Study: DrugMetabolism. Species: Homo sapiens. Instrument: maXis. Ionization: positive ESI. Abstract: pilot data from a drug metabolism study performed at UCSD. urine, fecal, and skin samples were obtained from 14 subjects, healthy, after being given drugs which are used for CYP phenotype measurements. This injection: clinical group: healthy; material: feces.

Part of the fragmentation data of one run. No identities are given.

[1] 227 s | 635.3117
```text
635.312 : 100
349.143 : 52
456.213 : 42
367.150 : 33
331.134 : 30
633.300 : 25
510.236 : 19
337.104 : 18
457.220 : 13
633.370 : 13
204.031 : 12
511.236 : 12
180.104 : 10
350.141 : 10
309.374 : 10
628.332 : 10
242.068 : 8
633.207 : 7
592.029 : 7
267.147 : 7
385.143 : 7
618.318 : 7
115.957 : 6
190.146 : 6
303.165 : 6
463.259 : 6
423.124 : 6
129.090 : 6
```

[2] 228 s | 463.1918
```text
463.192 : 100
461.306 : 18
180.103 : 11
350.896 : 9
187.114 : 8
317.145 : 8
120.079 : 8
320.188 : 8
137.100 : 7
192.087 : 7
233.096 : 7
398.289 : 7
411.332 : 7
441.214 : 7
296.219 : 7
431.779 : 7
460.326 : 7
207.095 : 6
212.062 : 6
324.934 : 6
461.224 : 6
461.266 : 6
283.161 : 6
426.315 : 6
431.249 : 6
166.084 : 5
287.080 : 5
289.308 : 5
```

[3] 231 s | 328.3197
```text
328.319 : 100
269.127 : 18
219.056 : 12
125.092 : 8
244.105 : 8
85.098 : 7
188.161 : 7
289.051 : 7
126.090 : 7
265.225 : 6
307.071 : 6
246.186 : 6
265.065 : 6
277.206 : 6
161.049 : 5
189.053 : 5
273.100 : 5
283.064 : 5
132.047 : 5
227.110 : 5
303.107 : 5
265.193 : 5
263.186 : 4
268.168 : 4
287.158 : 4
293.183 : 4
```

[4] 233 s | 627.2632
```text
624.038 : 100
453.181 : 16
180.095 : 15
156.994 : 12
308.137 : 12
177.103 : 11
319.129 : 11
457.173 : 10
325.156 : 10
577.173 : 10
611.094 : 10
609.179 : 9
351.116 : 9
365.128 : 9
598.127 : 9
606.948 : 9
625.333 : 9
263.079 : 8
489.795 : 8
554.121 : 8
594.076 : 8
616.295 : 8
191.104 : 8
434.088 : 8
527.228 : 7
272.974 : 7
407.055 : 7
420.247 : 7
```

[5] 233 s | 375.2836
```text
357.278 : 100
358.281 : 36
339.279 : 14
181.121 : 14
356.220 : 13
316.917 : 12
245.165 : 10
321.250 : 10
133.098 : 9
261.183 : 9
195.137 : 9
373.274 : 8
175.139 : 8
189.122 : 8
250.904 : 8
135.109 : 8
237.176 : 8
269.234 : 8
373.228 : 8
293.228 : 7
335.146 : 7
373.156 : 7
229.192 : 7
247.174 : 7
312.909 : 7
324.984 : 7
100.987 : 6
249.187 : 6
```

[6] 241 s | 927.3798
```text
927.385 : 100
867.360 : 17
868.366 : 16
728.806 : 11
437.187 : 11
841.396 : 11
629.037 : 10
867.445 : 10
403.228 : 9
405.016 : 9
180.101 : 9
551.690 : 9
577.928 : 9
659.475 : 9
142.091 : 9
333.216 : 9
455.031 : 9
862.066 : 9
878.710 : 9
911.108 : 9
276.858 : 8
796.981 : 8
895.250 : 8
576.040 : 8
577.216 : 8
743.867 : 8
528.181 : 7
706.973 : 7
```

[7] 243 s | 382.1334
```text
382.132 : 100
304.109 : 17
334.186 : 16
177.088 : 15
215.179 : 14
217.038 : 14
343.070 : 14
360.237 : 12
364.196 : 11
270.991 : 11
351.176 : 10
135.113 : 10
259.101 : 10
304.168 : 9
337.989 : 9
325.245 : 9
242.846 : 8
213.032 : 8
239.148 : 8
288.948 : 8
353.080 : 8
```

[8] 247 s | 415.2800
```text
415.285 : 100
357.273 : 13
358.286 : 8
358.253 : 4
147.114 : 3
250.079 : 3
181.099 : 3
127.108 : 3
413.244 : 3
395.747 : 3
275.200 : 3
143.018 : 3
174.133 : 2
339.224 : 2
153.090 : 2
357.020 : 2
394.765 : 2
185.127 : 2
273.220 : 2
269.117 : 2
133.969 : 2
361.023 : 2
375.286 : 2
413.085 : 2
161.129 : 2
163.025 : 2
286.227 : 2
394.219 : 2
```

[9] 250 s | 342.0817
```text
149.056 : 100
283.025 : 94
105.029 : 68
265.013 : 32
342.084 : 18
238.999 : 16
106.033 : 11
284.026 : 10
220.988 : 9
340.110 : 9
150.058 : 8
281.027 : 7
285.029 : 5
212.982 : 5
163.072 : 5
200.982 : 5
182.972 : 4
267.022 : 4
194.974 : 3
196.954 : 2
266.012 : 2
240.003 : 2
```

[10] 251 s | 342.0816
```text
105.030 : 100
149.057 : 88
283.025 : 80
265.015 : 27
342.083 : 20
238.998 : 18
340.112 : 13
284.027 : 10
106.033 : 10
220.988 : 8
150.060 : 7
285.026 : 7
182.970 : 6
212.981 : 5
266.021 : 5
267.014 : 4
200.984 : 4
163.071 : 3
257.007 : 3
281.027 : 3
221.989 : 3
239.991 : 2
317.015 : 2
```

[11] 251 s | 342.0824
```text
149.057 : 100
283.025 : 57
105.030 : 49
265.009 : 24
106.034 : 18
150.061 : 15
238.998 : 14
340.113 : 12
342.083 : 11
163.073 : 10
212.984 : 10
267.017 : 9
284.025 : 9
266.017 : 6
196.954 : 6
285.022 : 6
220.994 : 5
165.084 : 4
220.130 : 4
281.028 : 4
306.055 : 3
340.254 : 3
182.983 : 3
201.989 : 3
339.923 : 3
153.997 : 3
257.006 : 3
315.012 : 3
```

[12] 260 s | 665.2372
```text
351.117 : 100
337.104 : 82
352.126 : 36
417.882 : 10
421.142 : 10
338.107 : 9
349.184 : 9
331.156 : 9
247.058 : 8
657.872 : 8
123.039 : 8
337.208 : 8
375.109 : 8
438.277 : 8
213.037 : 7
254.138 : 7
319.223 : 7
663.229 : 7
612.344 : 7
581.510 : 7
279.077 : 6
339.109 : 6
361.095 : 6
390.138 : 6
561.866 : 6
189.106 : 6
232.018 : 6
351.798 : 6
```

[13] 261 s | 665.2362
```text
337.102 : 100
351.117 : 63
352.130 : 12
338.106 : 8
155.099 : 5
353.133 : 5
663.433 : 4
539.288 : 4
305.187 : 4
351.165 : 4
431.690 : 4
141.972 : 3
441.309 : 3
481.035 : 3
345.038 : 3
408.090 : 3
622.083 : 3
353.174 : 3
423.233 : 3
488.192 : 3
221.115 : 3
340.296 : 3
457.128 : 3
498.596 : 3
163.015 : 3
351.847 : 3
393.143 : 3
426.993 : 3
```

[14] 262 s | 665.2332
```text
351.118 : 100
337.104 : 54
338.108 : 11
322.125 : 9
352.119 : 8
167.080 : 5
316.933 : 5
285.167 : 5
343.045 : 5
385.007 : 5
417.179 : 5
663.443 : 5
144.080 : 5
389.053 : 5
663.126 : 5
274.190 : 5
421.981 : 5
195.172 : 4
319.219 : 4
554.346 : 4
208.857 : 4
640.429 : 4
644.046 : 4
223.084 : 4
275.129 : 4
440.266 : 4
485.182 : 4
663.376 : 4
```

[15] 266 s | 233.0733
```text
233.076 : 100
134.960 : 10
190.158 : 8
176.057 : 7
```

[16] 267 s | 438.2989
```text
438.301 : 100
266.280 : 21
284.291 : 16
267.284 : 11
420.283 : 8
421.289 : 7
257.228 : 7
137.094 : 6
200.030 : 6
241.957 : 5
436.319 : 5
308.196 : 5
306.120 : 5
351.168 : 5
351.209 : 5
413.050 : 5
268.096 : 4
335.257 : 4
361.027 : 4
368.987 : 4
80.943 : 4
135.113 : 4
359.688 : 4
364.264 : 4
365.157 : 4
371.168 : 4
417.324 : 4
154.082 : 4
```

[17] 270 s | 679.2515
```text
337.103 : 100
365.134 : 71
338.104 : 22
366.137 : 16
676.918 : 6
676.393 : 4
221.139 : 3
665.010 : 3
251.080 : 3
298.177 : 3
335.216 : 3
367.296 : 3
643.225 : 3
488.955 : 2
166.085 : 2
333.720 : 2
494.694 : 2
591.615 : 2
631.713 : 2
265.166 : 2
351.264 : 2
89.042 : 2
150.134 : 2
314.216 : 2
333.110 : 2
365.058 : 2
581.222 : 2
677.391 : 2
```

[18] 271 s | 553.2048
```text
553.203 : 100
551.323 : 18
551.663 : 10
333.094 : 8
149.054 : 5
489.400 : 4
551.589 : 3
151.081 : 3
207.140 : 3
551.560 : 3
532.300 : 3
156.979 : 3
232.124 : 3
291.247 : 3
285.090 : 2
540.766 : 2
150.060 : 2
227.106 : 2
305.134 : 2
525.757 : 2
188.100 : 2
199.125 : 2
448.744 : 2
526.297 : 2
539.340 : 2
361.893 : 2
506.529 : 2
235.097 : 2
```

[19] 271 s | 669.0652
```text
669.062 : 100
667.064 : 24
667.402 : 17
178.110 : 9
666.392 : 8
221.160 : 7
630.200 : 7
662.056 : 7
666.442 : 7
222.143 : 7
448.962 : 7
117.085 : 6
335.170 : 6
391.116 : 6
369.222 : 5
407.057 : 5
421.786 : 5
462.678 : 5
608.291 : 5
656.096 : 5
151.062 : 5
199.088 : 5
408.228 : 5
635.837 : 5
646.723 : 5
166.091 : 5
320.941 : 5
331.154 : 5
```

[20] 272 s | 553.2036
```text
553.204 : 100
551.654 : 17
551.316 : 13
551.569 : 9
365.134 : 6
431.168 : 6
432.175 : 4
177.110 : 3
551.381 : 3
388.301 : 3
333.085 : 3
551.000 : 3
550.634 : 3
520.957 : 2
550.922 : 2
293.183 : 2
455.091 : 2
124.086 : 2
507.203 : 2
525.188 : 2
427.080 : 2
550.316 : 2
549.968 : 2
551.266 : 2
133.087 : 2
427.203 : 2
487.331 : 2
232.125 : 1
```

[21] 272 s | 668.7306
```text
668.723 : 100
667.067 : 23
89.053 : 10
291.229 : 9
133.083 : 9
166.088 : 9
177.111 : 9
365.135 : 8
562.021 : 7
496.255 : 6
253.062 : 6
292.236 : 5
666.708 : 5
167.089 : 5
217.104 : 5
289.191 : 5
188.063 : 5
495.781 : 5
366.131 : 5
653.641 : 5
666.122 : 5
512.210 : 5
485.288 : 4
233.082 : 4
254.151 : 4
266.179 : 4
319.195 : 4
517.687 : 4
```

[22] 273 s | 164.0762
```text
105.029 : 100
164.077 : 38
106.033 : 8
```

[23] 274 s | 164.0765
```text
105.029 : 100
164.077 : 38
106.032 : 11
```

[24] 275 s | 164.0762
```text
105.030 : 100
164.076 : 34
106.033 : 17
```

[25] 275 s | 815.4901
```text
815.488 : 100
813.011 : 16
813.513 : 14
812.482 : 5
89.054 : 4
177.112 : 3
133.079 : 2
407.206 : 2
804.483 : 2
209.119 : 2
320.180 : 2
365.132 : 2
291.232 : 2
243.152 : 2
247.206 : 2
131.068 : 2
782.500 : 2
124.078 : 2
435.081 : 1
175.094 : 1
771.440 : 1
639.376 : 1
199.122 : 1
475.034 : 1
641.711 : 1
165.087 : 1
164.102 : 1
317.245 : 1
```

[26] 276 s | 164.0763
```text
105.029 : 100
164.077 : 42
106.033 : 12
```

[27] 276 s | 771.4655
```text
771.463 : 100
768.977 : 12
769.480 : 9
427.104 : 6
768.452 : 4
133.083 : 4
177.109 : 3
365.134 : 2
433.045 : 2
89.053 : 2
291.229 : 2
265.160 : 2
188.101 : 2
445.122 : 2
199.125 : 2
165.087 : 2
760.475 : 1
121.063 : 1
366.139 : 1
728.409 : 1
407.207 : 1
247.206 : 1
163.072 : 1
335.263 : 1
428.112 : 1
127.146 : 1
768.517 : 1
85.097 : 1
```

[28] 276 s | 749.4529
```text
749.447 : 100
746.968 : 11
747.467 : 10
221.138 : 6
133.084 : 6
177.108 : 5
89.055 : 4
247.205 : 2
738.459 : 2
746.432 : 2
175.099 : 1
124.077 : 1
291.228 : 1
155.097 : 1
117.087 : 1
747.119 : 1
495.261 : 1
287.180 : 1
199.124 : 1
87.039 : 1
365.131 : 1
434.060 : 1
739.471 : 1
299.183 : 1
131.066 : 1
309.694 : 1
707.292 : 1
747.557 : 1
```

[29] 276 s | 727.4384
```text
727.435 : 100
724.957 : 12
725.459 : 8
177.110 : 4
133.083 : 3
291.231 : 3
265.163 : 2
221.139 : 2
724.432 : 2
89.055 : 2
199.125 : 1
155.097 : 1
287.174 : 1
243.151 : 1
87.039 : 1
219.119 : 1
247.201 : 1
175.097 : 1
716.453 : 1
433.051 : 1
165.089 : 1
254.137 : 1
725.243 : 1
248.213 : 1
716.950 : 1
375.232 : 1
85.097 : 1
117.090 : 1
```

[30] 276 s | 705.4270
```text
365.136 : 100
366.139 : 19
705.421 : 11
```

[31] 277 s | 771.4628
```text
771.462 : 100
768.982 : 14
769.487 : 12
133.084 : 5
427.102 : 3
188.104 : 3
365.134 : 3
149.096 : 2
291.234 : 2
166.089 : 2
353.226 : 2
760.971 : 2
471.128 : 2
253.142 : 2
199.120 : 2
267.174 : 2
768.440 : 2
291.203 : 2
495.240 : 2
727.437 : 2
243.151 : 2
573.356 : 2
539.276 : 1
221.143 : 1
617.373 : 1
144.073 : 1
276.154 : 1
707.428 : 1
```

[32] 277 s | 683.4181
```text
683.409 : 100
366.136 : 10
365.132 : 8
680.926 : 8
681.436 : 7
133.083 : 5
337.106 : 5
177.110 : 5
680.397 : 4
199.124 : 4
221.136 : 3
338.107 : 3
102.063 : 3
89.055 : 3
291.235 : 2
243.150 : 2
367.142 : 2
265.163 : 2
165.091 : 2
407.202 : 1
672.928 : 1
247.202 : 1
672.415 : 1
121.061 : 1
131.065 : 1
193.115 : 1
155.097 : 1
146.091 : 1
```

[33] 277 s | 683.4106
```text
683.408 : 100
680.930 : 11
365.136 : 7
366.140 : 6
681.433 : 6
221.138 : 3
89.055 : 3
177.110 : 3
337.104 : 2
133.083 : 2
291.228 : 2
265.162 : 2
672.920 : 2
338.108 : 2
680.400 : 2
243.148 : 2
367.139 : 1
247.207 : 1
287.183 : 1
124.077 : 1
166.085 : 1
87.041 : 1
672.414 : 1
155.095 : 1
199.121 : 1
175.093 : 1
188.102 : 1
209.118 : 1
```

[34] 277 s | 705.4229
```text
705.421 : 100
365.136 : 97
366.140 : 21
702.945 : 6
703.439 : 5
133.082 : 3
291.236 : 3
702.412 : 2
177.110 : 2
221.137 : 2
89.055 : 2
```

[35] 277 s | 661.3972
```text
661.395 : 100
658.913 : 5
133.082 : 4
365.133 : 4
659.412 : 3
89.054 : 3
658.385 : 3
221.136 : 2
199.124 : 2
291.233 : 2
177.110 : 1
166.089 : 1
243.153 : 1
247.201 : 1
265.165 : 1
127.144 : 1
155.098 : 1
650.904 : 1
188.102 : 1
292.240 : 1
178.117 : 1
366.139 : 1
276.160 : 1
102.064 : 1
355.232 : 1
232.129 : 1
650.396 : 1
175.092 : 1
```

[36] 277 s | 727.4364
```text
727.434 : 100
724.957 : 15
725.457 : 8
117.085 : 3
133.083 : 2
221.132 : 2
724.421 : 2
725.340 : 2
292.237 : 2
716.454 : 2
451.226 : 2
291.230 : 2
147.079 : 1
724.468 : 1
211.114 : 1
243.127 : 1
247.204 : 1
253.142 : 1
407.220 : 1
89.057 : 1
87.038 : 1
197.120 : 1
287.100 : 1
399.754 : 1
166.084 : 1
210.112 : 1
219.117 : 1
289.692 : 1
```

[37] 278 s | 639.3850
```text
639.382 : 100
636.899 : 7
637.404 : 3
133.083 : 3
89.056 : 2
177.107 : 2
221.136 : 2
339.157 : 2
636.369 : 2
87.039 : 2
155.097 : 2
628.895 : 2
628.395 : 2
291.232 : 1
265.163 : 1
210.117 : 1
243.157 : 1
337.108 : 1
146.091 : 1
232.124 : 1
343.221 : 1
254.143 : 1
247.208 : 1
131.069 : 1
188.104 : 1
333.722 : 1
451.233 : 1
209.115 : 1
```

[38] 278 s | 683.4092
```text
683.409 : 100
680.932 : 10
681.432 : 8
366.139 : 5
221.135 : 3
365.137 : 3
133.082 : 3
89.054 : 2
177.109 : 2
680.404 : 2
291.230 : 2
337.097 : 2
247.204 : 2
155.096 : 2
650.398 : 2
254.140 : 1
672.413 : 1
672.919 : 1
166.087 : 1
243.146 : 1
144.072 : 1
338.102 : 1
85.096 : 1
649.371 : 1
292.224 : 1
276.160 : 1
175.088 : 1
243.083 : 1
```

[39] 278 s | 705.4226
```text
705.420 : 100
365.139 : 14
703.448 : 9
702.935 : 6
133.085 : 5
265.161 : 4
177.112 : 3
366.135 : 3
188.099 : 3
221.143 : 3
199.124 : 3
449.233 : 2
291.212 : 2
337.216 : 2
289.188 : 2
89.056 : 2
209.124 : 2
247.202 : 2
273.228 : 2
665.338 : 1
117.088 : 1
451.223 : 1
679.876 : 1
243.146 : 1
594.653 : 1
227.165 : 1
692.049 : 1
337.111 : 1
```

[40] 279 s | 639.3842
```text
639.382 : 100
636.907 : 6
133.084 : 4
637.398 : 4
232.128 : 2
451.231 : 2
89.053 : 1
87.042 : 1
177.110 : 1
165.089 : 1
628.390 : 1
291.230 : 1
188.103 : 1
221.142 : 1
283.171 : 1
210.117 : 1
243.151 : 1
636.445 : 1
247.207 : 1
636.377 : 1
407.195 : 1
85.096 : 1
121.058 : 1
209.115 : 1
175.087 : 1
618.365 : 1
339.160 : 1
337.203 : 1
```

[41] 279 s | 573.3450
```text
573.343 : 100
177.109 : 4
133.081 : 4
570.856 : 3
570.335 : 3
89.054 : 2
571.357 : 2
247.201 : 2
291.232 : 2
131.067 : 1
188.103 : 1
570.665 : 1
221.134 : 1
232.127 : 1
146.089 : 1
337.109 : 1
261.105 : 1
87.039 : 1
121.058 : 1
111.071 : 1
377.244 : 1
243.142 : 1
562.844 : 1
570.921 : 1
451.235 : 1
539.292 : 1
85.092 : 1
407.205 : 1
```

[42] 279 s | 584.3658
```text
581.330 : 100
177.109 : 58
133.084 : 48
89.055 : 38
582.325 : 37
166.089 : 33
551.333 : 25
584.362 : 25
85.093 : 22
210.122 : 21
581.419 : 20
144.078 : 20
232.128 : 20
311.200 : 19
165.087 : 18
291.229 : 18
581.852 : 17
276.157 : 16
580.850 : 16
248.123 : 15
333.210 : 15
188.101 : 15
495.259 : 15
559.817 : 15
247.211 : 14
355.230 : 13
121.059 : 13
193.132 : 13
```

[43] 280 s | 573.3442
```text
573.343 : 100
571.002 : 5
133.082 : 5
571.370 : 4
177.112 : 4
89.054 : 3
570.857 : 3
570.343 : 2
570.672 : 2
121.060 : 2
199.127 : 2
85.095 : 2
571.330 : 2
165.098 : 1
221.133 : 1
562.351 : 1
571.675 : 1
144.072 : 1
155.096 : 1
405.722 : 1
499.286 : 1
243.145 : 1
265.166 : 1
525.289 : 1
477.786 : 1
291.232 : 1
149.091 : 1
188.100 : 1
```

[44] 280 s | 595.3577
```text
595.356 : 100
177.110 : 7
89.056 : 4
593.378 : 4
133.082 : 4
592.345 : 4
592.852 : 3
592.884 : 3
221.138 : 2
199.125 : 2
254.146 : 2
85.099 : 2
499.278 : 2
124.075 : 1
149.084 : 1
163.109 : 1
291.228 : 1
273.224 : 1
298.171 : 1
521.793 : 1
87.040 : 1
302.157 : 1
165.085 : 1
391.207 : 1
463.242 : 1
584.865 : 1
333.200 : 1
209.112 : 1
```

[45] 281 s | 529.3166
```text
529.316 : 100
527.315 : 4
89.056 : 3
85.097 : 3
526.311 : 3
177.111 : 2
133.085 : 2
518.826 : 2
526.974 : 2
188.105 : 2
455.757 : 2
526.635 : 2
165.092 : 2
342.186 : 1
526.814 : 1
124.079 : 1
183.168 : 1
109.098 : 1
175.142 : 1
265.163 : 1
210.107 : 1
527.248 : 1
199.129 : 1
117.094 : 1
433.238 : 1
121.064 : 1
527.644 : 1
276.154 : 1
```

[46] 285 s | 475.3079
```text
473.346 : 100
475.306 : 71
177.109 : 3
133.082 : 3
89.057 : 3
165.084 : 3
472.291 : 3
473.276 : 3
```

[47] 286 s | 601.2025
```text
601.203 : 100
381.094 : 5
233.079 : 2
479.169 : 2
382.102 : 1
480.166 : 1
283.264 : 1
341.309 : 1
579.541 : 1
597.383 : 1
598.374 : 1
172.040 : 1
365.161 : 1
579.358 : 1
584.256 : 1
331.209 : 1
355.700 : 1
393.160 : 1
599.440 : 1
421.133 : 1
523.075 : 1
443.278 : 1
89.047 : 1
177.110 : 1
568.832 : 1
175.099 : 1
399.033 : 1
230.102 : 1
```

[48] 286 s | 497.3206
```text
497.319 : 100
133.081 : 7
177.107 : 5
221.136 : 4
494.311 : 4
89.054 : 4
494.808 : 3
85.093 : 2
495.388 : 2
298.154 : 2
395.729 : 2
495.319 : 2
89.073 : 2
144.078 : 2
229.045 : 1
327.194 : 1
395.231 : 1
340.222 : 1
111.125 : 1
117.049 : 1
177.144 : 1
301.738 : 1
463.278 : 1
201.072 : 1
362.218 : 1
424.016 : 1
495.361 : 1
95.079 : 1
```

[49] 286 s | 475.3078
```text
473.344 : 100
475.306 : 82
177.110 : 4
133.084 : 4
472.302 : 4
89.058 : 2
```

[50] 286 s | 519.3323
```text
517.371 : 100
519.332 : 76
133.082 : 4
516.315 : 3
144.073 : 3
177.113 : 3
```

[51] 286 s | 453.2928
```text
453.293 : 100
85.098 : 6
177.113 : 3
89.055 : 3
450.289 : 3
113.131 : 3
133.083 : 2
155.102 : 2
178.121 : 2
450.778 : 2
442.801 : 2
251.054 : 2
451.372 : 2
376.217 : 2
315.295 : 2
446.752 : 2
451.349 : 2
312.678 : 2
317.737 : 2
95.045 : 2
221.136 : 2
362.725 : 1
124.068 : 1
197.148 : 1
174.109 : 1
301.121 : 1
169.107 : 1
182.126 : 1
```
